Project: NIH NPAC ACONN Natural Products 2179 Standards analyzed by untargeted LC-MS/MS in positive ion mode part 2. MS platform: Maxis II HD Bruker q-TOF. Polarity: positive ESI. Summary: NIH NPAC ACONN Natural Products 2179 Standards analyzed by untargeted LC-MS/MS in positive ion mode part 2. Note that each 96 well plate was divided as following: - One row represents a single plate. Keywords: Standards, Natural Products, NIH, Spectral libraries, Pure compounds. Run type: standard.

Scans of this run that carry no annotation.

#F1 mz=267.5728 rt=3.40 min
79.020 [35]
136.064 [19]
137.028 [22]
145.947 [47]
175.028 [40]
178.048 [24]
183.044 [29]
187.022 [22]
191.067 [20]
197.005 [18]
213.040 [17]
226.040 [20]
229.033 [36]
235.014 [20]
236.021 [25]
242.036 [21]
243.045 [30]
248.989 [21]
250.039 [100]
251.010 [19]
253.031 [27]
256.010 [25]

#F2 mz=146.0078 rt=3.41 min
72.937 [12]
74.933 [11]
77.989 [17]
79.020 [31]
86.003 [23]
86.994 [100]
87.907 [11]
88.966 [13]
90.947 [23]
95.009 [56]
95.092 [9]
96.000 [55]
100.942 [20]
103.872 [8]
104.015 [80]
106.924 [11]
106.981 [8]
108.959 [9]
118.968 [8]
122.917 [9]
134.920 [49]
136.923 [17]

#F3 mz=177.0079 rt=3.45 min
86.003 [14]
86.995 [8]
87.993 [5]
95.009 [100]
96.004 [19]
96.997 [4]
99.989 [3]
104.014 [48]
105.014 [7]
107.000 [4]
108.994 [4]
116.005 [22]
117.004 [11]
118.000 [10]
125.010 [13]
126.009 [6]
146.006 [3]
147.006 [11]

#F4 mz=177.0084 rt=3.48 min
77.000 [4]
77.996 [6]
78.995 [4]
86.003 [31]
86.995 [21]
87.993 [7]
91.056 [5]
95.009 [100]
96.007 [28]
97.004 [10]
97.999 [4]
104.014 [55]
105.013 [22]
107.992 [6]
108.995 [5]
116.006 [25]
117.004 [14]
117.999 [8]
125.011 [13]
126.010 [7]
146.008 [9]
147.006 [13]

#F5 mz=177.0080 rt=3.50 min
76.998 [4]
78.990 [3]
79.024 [3]
86.005 [24]
86.999 [13]
87.997 [8]
91.055 [4]
95.009 [100]
96.004 [24]
97.005 [4]
104.015 [43]
105.011 [4]
107.002 [4]
108.994 [9]
116.006 [20]
117.003 [19]
118.001 [3]
118.996 [4]
125.011 [13]
126.008 [4]
146.009 [4]
147.007 [7]

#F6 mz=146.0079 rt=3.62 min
70.957 [12]
72.935 [28]
74.937 [14]
77.002 [34]
86.003 [14]
88.967 [13]
90.948 [33]
92.950 [12]
94.985 [13]
95.007 [100]
95.993 [29]
103.954 [20]
103.996 [20]
104.014 [35]
107.951 [22]
116.007 [55]
116.909 [20]
116.977 [62]
123.989 [19]
127.972 [24]
134.920 [36]
136.916 [22]

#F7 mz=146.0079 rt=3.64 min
72.935 [45]
80.009 [13]
86.006 [24]
86.994 [18]
87.903 [11]
87.997 [19]
88.916 [13]
90.949 [37]
93.955 [14]
95.008 [100]
95.993 [34]
99.005 [11]
104.017 [35]
108.957 [29]
115.976 [16]
116.007 [16]
116.910 [29]
118.994 [15]
123.992 [21]
125.012 [16]

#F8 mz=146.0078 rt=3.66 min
70.941 [10]
72.932 [22]
73.939 [9]
77.985 [9]
86.005 [23]
86.993 [58]
87.909 [10]
88.000 [12]
89.043 [9]
90.948 [8]
95.009 [100]
95.997 [27]
96.021 [10]
100.944 [28]
104.014 [47]
106.977 [8]
108.962 [10]
116.909 [11]
125.009 [14]
131.951 [8]
133.923 [11]
134.957 [8]

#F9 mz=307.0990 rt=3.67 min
74.931 [14]
169.066 [10]
170.955 [38]
171.903 [7]
177.070 [7]
188.965 [27]
190.086 [6]
194.072 [8]
206.977 [9]
209.061 [37]
210.066 [7]
237.037 [11]
237.056 [16]
250.062 [11]
261.090 [17]
263.073 [12]
264.080 [9]
273.065 [8]
277.083 [8]
279.087 [7]
289.088 [10]
307.096 [100]

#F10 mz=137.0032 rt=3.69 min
76.999 [9]
77.988 [60]
78.073 [5]
80.014 [7]
86.003 [24]
86.993 [100]
87.078 [5]
87.930 [8]
87.997 [13]
88.042 [6]
95.008 [86]
95.976 [6]
95.998 [91]
97.002 [14]
97.992 [4]
99.006 [5]
102.005 [5]
102.953 [10]
104.014 [63]
106.003 [4]
108.013 [4]
125.013 [18]

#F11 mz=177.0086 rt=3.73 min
76.998 [9]
77.988 [6]
86.004 [28]
86.995 [15]
87.995 [7]
91.053 [6]
95.010 [100]
96.005 [47]
97.003 [8]
104.014 [68]
105.012 [13]
106.011 [6]
107.996 [7]
108.994 [11]
110.983 [8]
116.006 [23]
117.005 [21]
118.000 [18]
118.995 [7]
125.010 [11]
126.010 [17]
147.007 [11]

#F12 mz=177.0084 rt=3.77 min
76.999 [10]
77.987 [5]
86.002 [39]
86.997 [20]
87.995 [5]
91.053 [5]
95.008 [100]
96.007 [42]
97.004 [13]
100.981 [4]
104.013 [44]
105.011 [8]
107.998 [7]
108.992 [10]
116.006 [26]
117.002 [19]
117.997 [5]
125.010 [11]
126.009 [10]
147.008 [4]
150.099 [3]

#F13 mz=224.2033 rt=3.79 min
79.053 [8]
81.033 [14]
81.073 [5]
94.060 [9]
95.008 [3]
96.046 [3]
98.063 [5]
105.037 [5]
109.067 [11]
114.952 [4]
117.018 [5]
118.997 [4]
124.988 [4]
140.031 [3]
150.132 [4]
151.113 [5]
155.022 [5]
168.140 [18]
178.020 [3]
182.187 [3]
214.048 [4]
224.202 [100]

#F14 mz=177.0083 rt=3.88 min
76.995 [6]
86.002 [21]
86.995 [18]
88.001 [8]
91.053 [8]
95.009 [100]
96.008 [20]
97.004 [11]
97.994 [6]
104.014 [43]
105.011 [15]
106.999 [6]
108.003 [5]
108.994 [10]
109.992 [4]
116.005 [21]
117.005 [18]
117.999 [11]
119.050 [4]
125.011 [17]
126.009 [6]
147.007 [9]

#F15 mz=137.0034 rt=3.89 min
77.989 [20]
86.004 [47]
86.993 [98]
87.994 [14]
94.884 [3]
95.010 [48]
95.054 [5]
95.084 [5]
95.999 [100]
96.980 [4]
97.007 [13]
98.101 [4]
102.954 [4]
104.015 [45]
108.007 [6]
113.020 [5]
116.005 [9]
125.014 [10]

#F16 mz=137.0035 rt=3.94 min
74.005 [6]
76.999 [5]
77.987 [26]
78.084 [7]
78.985 [9]
80.999 [4]
86.004 [41]
86.036 [4]
86.097 [7]
86.992 [80]
87.922 [4]
92.945 [5]
95.008 [100]
96.000 [62]
97.006 [11]
104.013 [31]
105.002 [6]
105.018 [7]
108.992 [4]
116.003 [6]
118.936 [5]
125.008 [16]

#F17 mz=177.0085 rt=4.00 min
76.997 [5]
77.987 [4]
78.988 [4]
86.004 [30]
86.997 [16]
87.999 [9]
91.055 [8]
95.009 [100]
96.007 [34]
97.003 [6]
98.000 [4]
104.014 [55]
105.012 [12]
107.000 [3]
110.986 [4]
116.006 [19]
117.005 [12]
118.000 [4]
125.010 [15]
126.007 [5]
146.008 [4]
147.006 [6]

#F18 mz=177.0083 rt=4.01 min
77.000 [7]
77.990 [8]
86.003 [22]
87.001 [22]
87.997 [7]
91.053 [7]
95.009 [100]
96.005 [32]
96.999 [8]
104.015 [49]
105.013 [7]
107.001 [3]
108.996 [4]
110.988 [3]
116.006 [13]
117.003 [13]
118.000 [12]
125.012 [6]
126.010 [12]
147.007 [4]

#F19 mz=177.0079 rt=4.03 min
76.998 [6]
86.002 [23]
86.994 [6]
87.999 [9]
91.053 [5]
95.009 [100]
96.006 [26]
96.999 [4]
104.015 [45]
105.012 [12]
107.998 [6]
116.006 [16]
117.004 [13]
117.999 [8]
125.011 [8]
126.010 [5]
127.007 [4]
147.007 [11]

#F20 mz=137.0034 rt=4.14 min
69.981 [26]
77.988 [13]
79.021 [5]
81.056 [9]
86.002 [14]
86.993 [50]
87.085 [11]
87.925 [7]
93.021 [8]
95.009 [100]
95.997 [67]
102.938 [14]
102.955 [12]
104.016 [77]
107.854 [12]
108.011 [13]
108.969 [10]
116.004 [49]
116.983 [16]
117.002 [10]
120.939 [7]

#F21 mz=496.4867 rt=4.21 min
95.085 [4]
109.103 [3]
183.176 [6]
240.234 [100]
241.236 [15]
496.487 [71]

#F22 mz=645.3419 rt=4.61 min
122.920 [1]
240.074 [1]
279.104 [3]
297.116 [1]
301.088 [2]
307.099 [4]
308.106 [1]
318.103 [1]
319.095 [1]
325.108 [1]
329.082 [7]
330.063 [1]
347.087 [12]
365.097 [6]
366.103 [1]
545.573 [1]
579.784 [1]
627.346 [1]
628.201 [1]
628.328 [1]
629.336 [1]
645.344 [100]

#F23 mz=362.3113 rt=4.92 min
79.020 [25]
80.019 [4]
80.949 [5]
88.076 [5]
102.090 [4]
126.938 [6]
146.982 [3]
149.024 [8]
157.955 [5]
158.154 [8]
170.962 [4]
209.857 [4]
232.899 [4]
246.910 [6]
270.885 [4]
284.293 [100]
285.301 [16]
286.320 [5]
299.884 [6]
301.756 [5]
301.849 [4]
321.916 [5]

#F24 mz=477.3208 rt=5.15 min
82.931 [1]
85.064 [1]
85.971 [1]
95.083 [2]
137.035 [1]
168.167 [1]
198.142 [1]
200.068 [1]
212.117 [1]
259.906 [1]
264.784 [1]
311.295 [1]
340.050 [1]
352.144 [1]
365.155 [1]
365.195 [11]
366.197 [2]
366.307 [1]
421.227 [1]
445.040 [2]
471.907 [1]
477.322 [100]

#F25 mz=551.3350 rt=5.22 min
147.118 [6]
249.069 [61]
250.074 [6]
305.132 [60]
306.137 [9]
361.195 [100]
362.198 [17]
417.215 [5]
417.257 [73]
418.262 [12]
473.320 [79]
474.326 [16]

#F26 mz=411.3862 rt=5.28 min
81.070 [36]
82.071 [7]
95.089 [9]
109.100 [100]
110.098 [10]
135.080 [7]
139.951 [7]
143.978 [5]
156.139 [6]
203.002 [4]
225.069 [4]
233.050 [6]
241.142 [4]
253.904 [5]
267.270 [13]
282.282 [5]
285.274 [11]
301.138 [8]
309.337 [7]
326.257 [6]
327.341 [4]
372.169 [4]

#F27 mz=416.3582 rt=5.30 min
72.045 [4]
79.021 [100]
81.018 [6]
83.086 [7]
95.084 [9]
97.059 [5]
97.102 [5]
100.075 [10]
111.118 [4]
122.109 [6]
125.130 [4]
142.118 [4]
149.129 [12]
150.987 [4]
170.155 [6]
220.215 [3]
254.289 [4]
261.262 [3]
303.307 [14]
321.318 [17]
338.344 [53]
339.343 [9]

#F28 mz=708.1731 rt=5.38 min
130.999 [3]
144.105 [4]
200.126 [3]
213.116 [3]
222.088 [3]
225.039 [4]
227.047 [3]
236.141 [6]
284.047 [3]
284.820 [3]
285.009 [4]
303.061 [5]
345.292 [3]
368.799 [6]
378.086 [4]
386.821 [4]
437.191 [5]
474.394 [3]
492.167 [3]
596.919 [3]
694.398 [3]
708.176 [100]

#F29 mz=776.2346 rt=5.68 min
73.046 [21]
91.057 [40]
149.046 [16]
167.054 [32]
223.064 [36]
225.045 [63]
239.097 [11]
281.055 [13]
285.011 [73]
286.008 [10]
297.084 [15]
299.061 [100]
300.062 [21]
355.071 [94]
356.071 [17]
357.069 [14]
359.028 [43]
360.027 [12]
371.103 [48]
372.096 [12]
429.088 [29]
445.121 [18]

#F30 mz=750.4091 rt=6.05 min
331.149 [4]
387.208 [6]
693.351 [13]
694.349 [5]
695.353 [4]
709.385 [100]
710.384 [36]
711.382 [26]
712.391 [5]

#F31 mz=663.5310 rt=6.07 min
95.035 [2]
109.050 [3]
122.057 [4]
123.065 [2]
192.137 [6]
222.143 [3]
236.164 [33]
237.164 [3]
291.241 [45]
292.245 [9]
295.236 [20]
305.259 [2]
307.238 [13]
308.245 [3]
438.214 [3]
461.370 [16]
462.371 [4]
463.388 [3]
478.376 [8]
479.385 [18]
550.340 [4]
663.533 [100]

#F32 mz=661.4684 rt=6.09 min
184.892 [1]
192.131 [1]
236.164 [1]
291.242 [2]
295.234 [1]
307.081 [1]
307.234 [1]
325.088 [1]
373.362 [1]
419.205 [1]
437.215 [5]
438.222 [2]
461.376 [1]
549.343 [13]
550.344 [3]
551.354 [1]
661.469 [100]

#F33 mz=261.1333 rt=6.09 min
95.053 [6]
110.963 [4]
115.964 [6]
121.071 [10]
132.077 [5]
140.949 [4]
142.944 [5]
152.983 [5]
154.947 [4]
161.094 [8]
162.058 [7]
172.005 [4]
172.957 [4]
176.005 [6]
182.949 [4]
184.948 [5]
186.103 [4]
192.959 [4]
194.013 [16]
195.012 [7]
256.894 [6]
261.132 [100]

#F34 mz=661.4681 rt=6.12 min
163.001 [1]
291.241 [1]
307.082 [1]
307.109 [1]
320.090 [1]
326.093 [1]
351.252 [1]
406.111 [1]
437.212 [4]
438.218 [1]
489.167 [1]
511.321 [1]
523.736 [1]
549.260 [1]
549.341 [11]
550.358 [4]
551.347 [1]
564.145 [1]
661.468 [100]

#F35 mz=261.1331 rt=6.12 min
79.023 [11]
91.054 [3]
104.911 [4]
105.041 [4]
116.970 [12]
118.060 [4]
128.969 [3]
141.938 [3]
151.064 [4]
152.984 [9]
154.949 [19]
156.963 [4]
162.056 [4]
170.995 [8]
174.948 [3]
176.003 [11]
178.129 [4]
184.940 [5]
188.998 [8]
194.081 [8]
245.066 [3]
261.132 [100]

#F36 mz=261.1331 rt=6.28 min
105.048 [4]
119.084 [4]
120.927 [6]
121.067 [5]
128.936 [5]
133.086 [6]
141.937 [4]
152.987 [5]
154.947 [16]
156.966 [12]
157.978 [4]
164.943 [5]
166.968 [4]
170.995 [6]
172.958 [5]
175.088 [5]
194.010 [10]
211.889 [4]
219.994 [6]
228.898 [6]
238.884 [4]
261.133 [100]

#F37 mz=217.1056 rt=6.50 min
80.948 [43]
98.947 [10]
112.908 [20]
135.924 [4]
140.929 [5]
140.946 [13]
152.985 [13]
157.952 [7]
158.954 [12]
173.095 [8]
193.921 [10]
217.105 [100]

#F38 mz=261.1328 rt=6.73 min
73.028 [4]
79.022 [3]
105.032 [4]
120.926 [5]
121.069 [4]
133.061 [4]
142.949 [3]
146.065 [5]
149.061 [4]
151.114 [4]
152.987 [10]
155.063 [4]
158.071 [4]
170.997 [12]
172.956 [12]
180.989 [4]
182.930 [3]
194.010 [16]
200.968 [4]
204.007 [4]
234.085 [4]
261.134 [100]

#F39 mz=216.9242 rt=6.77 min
130.898 [97]
148.936 [48]
148.984 [93]
166.943 [100]

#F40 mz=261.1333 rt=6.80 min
74.936 [5]
81.070 [4]
91.055 [5]
116.970 [4]
133.059 [5]
134.914 [5]
136.947 [5]
154.946 [17]
166.960 [8]
170.973 [5]
170.996 [12]
172.960 [5]
180.991 [6]
184.943 [10]
189.000 [9]
189.087 [4]
190.986 [5]
194.008 [12]
206.120 [4]
212.033 [4]
228.894 [10]
261.133 [100]

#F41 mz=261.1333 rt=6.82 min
79.012 [5]
93.910 [5]
106.928 [6]
107.947 [6]
124.934 [8]
133.947 [5]
133.977 [8]
138.960 [10]
146.079 [9]
152.943 [14]
154.947 [12]
156.965 [9]
168.935 [6]
170.960 [5]
174.954 [7]
184.942 [7]
185.043 [7]
190.989 [7]
194.015 [5]
194.963 [5]
215.893 [6]
261.133 [100]

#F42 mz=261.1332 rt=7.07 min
79.022 [4]
124.937 [5]
133.104 [5]
134.936 [5]
146.075 [6]
154.947 [14]
156.963 [15]
164.942 [5]
166.961 [5]
168.941 [6]
170.996 [14]
172.965 [5]
175.999 [7]
178.117 [5]
189.004 [5]
194.012 [19]
194.081 [6]
200.955 [10]
231.866 [5]
233.900 [8]
245.159 [11]
261.131 [100]

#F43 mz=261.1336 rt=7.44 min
79.012 [2]
91.053 [2]
116.973 [2]
122.921 [5]
123.042 [2]
128.066 [3]
143.083 [3]
144.078 [4]
145.063 [3]
152.982 [3]
155.945 [2]
156.962 [4]
164.056 [4]
170.995 [14]
172.961 [6]
178.125 [3]
194.009 [6]
195.018 [2]
219.128 [2]
220.209 [3]
242.986 [3]
261.131 [100]

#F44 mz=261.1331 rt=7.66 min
79.020 [6]
79.058 [3]
91.056 [2]
104.929 [3]
105.036 [4]
107.048 [2]
116.969 [2]
127.054 [3]
130.074 [2]
131.045 [2]
137.093 [2]
142.947 [2]
143.083 [2]
144.057 [5]
151.080 [3]
155.061 [2]
156.047 [3]
170.981 [2]
189.011 [3]
194.014 [11]
228.899 [5]
261.131 [100]

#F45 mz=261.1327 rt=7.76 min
91.033 [5]
91.056 [4]
107.050 [5]
111.080 [4]
119.086 [4]
123.043 [12]
123.117 [3]
136.074 [4]
137.922 [3]
145.061 [4]
149.066 [6]
154.950 [5]
161.094 [6]
162.126 [4]
173.958 [3]
188.079 [5]
198.137 [5]
206.118 [4]
217.167 [3]
228.907 [7]
246.180 [3]
261.131 [100]

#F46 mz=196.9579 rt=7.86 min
74.929 [11]
76.932 [16]
79.013 [17]
86.947 [17]
99.922 [10]
100.945 [14]
106.906 [13]
112.956 [11]
114.942 [12]
122.919 [23]
133.911 [17]
134.954 [100]
138.952 [12]
139.925 [43]
141.921 [15]
150.956 [22]
152.967 [56]
155.948 [32]
159.927 [12]
168.963 [21]
173.957 [19]
196.959 [27]

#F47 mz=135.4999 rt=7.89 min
70.958 [13]
72.935 [30]
78.012 [5]
82.009 [7]
86.004 [10]
86.994 [86]
87.900 [5]
87.994 [5]
90.101 [5]
90.947 [52]
95.008 [100]
95.970 [5]
95.998 [48]
100.919 [6]
100.943 [25]
104.015 [54]
105.003 [7]
108.007 [5]
108.956 [21]
126.974 [5]
129.007 [6]
130.933 [6]

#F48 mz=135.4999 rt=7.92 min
70.941 [5]
71.929 [8]
72.936 [27]
73.938 [7]
77.989 [10]
86.004 [11]
86.994 [100]
87.906 [7]
90.948 [30]
94.905 [6]
95.009 [70]
95.998 [71]
99.006 [7]
100.942 [8]
104.015 [47]
105.015 [5]
106.925 [6]
108.008 [7]
108.914 [6]
108.958 [11]
116.006 [16]
124.934 [5]

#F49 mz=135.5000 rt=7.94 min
70.955 [6]
72.922 [5]
72.937 [10]
77.983 [6]
85.908 [6]
86.005 [17]
86.994 [42]
87.935 [4]
88.966 [6]
90.947 [36]
95.009 [100]
95.998 [21]
97.004 [13]
99.001 [6]
104.014 [34]
105.004 [5]
108.960 [20]
116.006 [10]
117.014 [4]
120.941 [4]
123.994 [5]
129.004 [5]

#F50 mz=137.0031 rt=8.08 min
76.998 [8]
77.987 [16]
79.011 [3]
86.003 [34]
86.993 [74]
87.929 [5]
88.001 [3]
95.009 [100]
95.999 [62]
96.999 [7]
99.009 [7]
102.950 [3]
104.014 [42]
105.003 [4]
107.002 [7]
116.005 [14]
125.011 [11]

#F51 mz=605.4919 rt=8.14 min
137.923 [15]
150.948 [6]
152.947 [54]
153.948 [7]
154.944 [5]
155.934 [20]
168.961 [11]
170.958 [100]
173.944 [7]
188.974 [15]
247.932 [8]
321.929 [15]
489.484 [6]
536.483 [8]
545.488 [98]
545.987 [28]
546.486 [19]
565.962 [10]
566.486 [9]
566.980 [6]
575.494 [14]
576.490 [6]

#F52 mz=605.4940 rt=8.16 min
95.010 [6]
137.923 [11]
150.950 [10]
152.948 [48]
154.943 [6]
155.936 [20]
170.958 [100]
171.958 [11]
172.955 [6]
173.945 [9]
188.970 [15]
245.939 [6]
247.933 [8]
489.484 [8]
536.483 [12]
545.488 [89]
545.992 [25]
546.493 [17]
565.968 [12]
566.487 [9]
575.490 [19]
576.484 [7]

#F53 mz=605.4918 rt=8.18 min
137.924 [10]
150.951 [6]
152.948 [41]
155.935 [13]
170.958 [100]
171.960 [4]
172.954 [8]
173.947 [5]
188.969 [11]
247.931 [7]
489.477 [4]
536.487 [7]
536.985 [4]
544.501 [4]
545.488 [65]
545.995 [14]
546.481 [8]
565.965 [13]
566.486 [6]
566.986 [7]
575.490 [12]
575.988 [4]

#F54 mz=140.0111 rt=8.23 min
76.963 [8]
78.996 [28]
79.022 [14]
80.994 [19]
88.992 [38]
92.976 [8]
97.008 [87]
99.002 [100]
101.991 [10]
107.948 [12]
108.997 [11]
109.923 [16]
110.009 [10]
110.987 [12]
117.012 [8]
119.013 [11]
122.983 [8]
124.970 [26]
124.999 [8]
125.975 [13]
127.985 [9]
140.011 [9]

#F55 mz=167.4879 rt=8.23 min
70.957 [11]
72.937 [12]
79.020 [17]
90.947 [32]
97.007 [11]
100.000 [69]
100.996 [21]
101.997 [62]
102.996 [17]
108.018 [30]
108.960 [26]
109.007 [49]
111.004 [23]
116.910 [19]
120.942 [11]
123.992 [17]
134.920 [46]
134.957 [100]
138.013 [12]
150.949 [27]
152.930 [19]
152.967 [79]

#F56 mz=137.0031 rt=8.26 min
76.998 [23]
77.988 [25]
78.013 [9]
78.073 [7]
78.994 [5]
79.023 [5]
86.004 [20]
86.993 [72]
95.008 [100]
95.956 [5]
96.000 [64]
99.007 [5]
104.014 [37]
108.013 [7]
116.003 [17]
116.909 [5]
116.997 [6]
118.950 [5]

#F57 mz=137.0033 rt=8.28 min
72.047 [7]
73.880 [7]
74.975 [3]
76.999 [15]
77.987 [30]
80.013 [4]
86.003 [7]
86.994 [58]
87.927 [5]
87.974 [3]
87.998 [4]
95.009 [71]
95.998 [100]
99.006 [5]
102.951 [4]
104.014 [52]
107.990 [5]
108.009 [5]
116.006 [25]
116.995 [4]
117.908 [4]
125.012 [9]

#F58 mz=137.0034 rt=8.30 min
77.988 [10]
78.998 [6]
79.019 [13]
80.987 [9]
86.002 [43]
86.877 [10]
86.993 [88]
87.996 [16]
91.976 [7]
95.008 [100]
95.943 [6]
95.997 [76]
97.007 [34]
100.859 [8]
101.994 [6]
102.956 [9]
103.956 [5]
104.014 [66]
116.005 [25]
116.994 [7]
118.944 [6]
120.966 [11]

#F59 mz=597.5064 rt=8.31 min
136.974 [8]
154.988 [15]
170.956 [6]
172.957 [9]
172.993 [9]
246.927 [9]
247.934 [9]
442.491 [7]
451.499 [9]
472.489 [8]
472.987 [7]
498.496 [10]
508.009 [8]
519.491 [45]
528.497 [100]
529.001 [22]
529.490 [7]
537.502 [10]
537.999 [7]
545.957 [11]
565.966 [6]
566.953 [7]

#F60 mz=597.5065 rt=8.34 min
136.975 [9]
152.942 [3]
154.986 [11]
170.960 [9]
172.996 [8]
192.962 [4]
319.932 [4]
395.477 [7]
451.488 [6]
481.487 [4]
507.493 [10]
516.497 [5]
519.493 [16]
519.995 [7]
528.498 [100]
528.999 [13]
529.490 [4]
537.497 [9]
540.001 [3]
543.982 [4]
545.969 [7]
565.971 [11]
